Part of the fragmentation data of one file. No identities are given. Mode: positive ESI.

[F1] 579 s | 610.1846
productMz <- c(54.0508, 119.9853, 239.0940, 248.2117, 332.7354, 355.0683, 403.3895)
intensity <- c(12, 16, 23, 17, 18, 100, 19)

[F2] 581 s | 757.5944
productMz <- c(146.9814, 184.0729, 380.1125, 445.4055, 574.3480, 577.7567, 616.5328, 626.4827, 709.5086, 741.0975)
intensity <- c(9, 100, 9, 9, 10, 9, 22, 9, 16, 9)

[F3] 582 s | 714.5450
productMz <- c(80.9281, 134.0881, 351.2878, 364.2596, 550.3538, 651.7678)
intensity <- c(29, 27, 100, 43, 46, 33)

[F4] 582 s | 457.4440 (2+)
productMz <- c(131.0854, 268.2987, 314.2936, 327.7880, 341.3508, 342.3546, 360.2875, 393.2253, 457.4418, 763.4127)
intensity <- c(19, 52, 40, 13, 96, 23, 22, 14, 100, 13)

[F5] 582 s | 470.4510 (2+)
productMz <- c(91.2932, 101.7159, 314.3282, 327.3016, 335.4100, 341.3510, 385.8623, 413.6996, 470.4487, 641.7819)
intensity <- c(28, 26, 29, 40, 27, 100, 27, 33, 36, 29)

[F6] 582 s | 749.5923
productMz <- c(184.0728, 185.0763, 186.0772, 187.0801, 239.2369, 313.2728, 314.2759, 551.5023, 552.5055, 646.4941)
intensity <- c(100, 32, 27, 3, 2, 43, 36, 6, 31, 1)

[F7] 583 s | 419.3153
productMz <- c(57.0700, 71.0856, 85.1008, 139.9556, 149.0228, 258.9832, 296.0952)
intensity <- c(42, 100, 70, 35, 92, 37, 33)

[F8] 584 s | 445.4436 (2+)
productMz <- c(91.2923, 268.2984, 282.4234, 336.2862, 341.3503, 445.4432, 576.1667, 614.5239, 629.8816, 867.8679)
intensity <- c(14, 20, 14, 19, 19, 100, 14, 14, 15, 19)

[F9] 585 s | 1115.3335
productMz <- c(80.8767, 91.1121, 109.0635, 324.8933, 499.1459, 775.6935, 1015.4222)
intensity <- c(81, 76, 75, 91, 84, 100, 89)

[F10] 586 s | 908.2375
productMz <- c(63.0334, 82.8992, 223.0630, 355.0688, 359.7494, 429.0923, 513.8016, 790.1436)
intensity <- c(21, 24, 33, 100, 29, 36, 28, 27)

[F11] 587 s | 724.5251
productMz <- c(120.9661, 164.0083, 233.8056, 339.2453, 343.4225, 437.8117, 583.5101, 617.3909, 681.4772, 724.5158)
intensity <- c(45, 83, 28, 29, 32, 35, 41, 31, 100, 71)

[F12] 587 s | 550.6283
productMz <- c(64.8463, 69.4342, 71.4043, 90.6844, 91.2938, 147.5891, 314.0421, 550.6268)
intensity <- c(10, 10, 10, 12, 19, 11, 10, 100)

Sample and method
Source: Homo sapiens
MS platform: Thermo Q Exactive Orbitrap
Sample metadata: extract: butanol-methanol 1:1; genotype: THEM6 overexpression; material: prostate cancer cells; strain: CWR22res; condition: CWR22res_T6_OE; chromatography: Reversed phase; Acquity CSH C18 (100 x 2.1mm, 1.7um)
Project: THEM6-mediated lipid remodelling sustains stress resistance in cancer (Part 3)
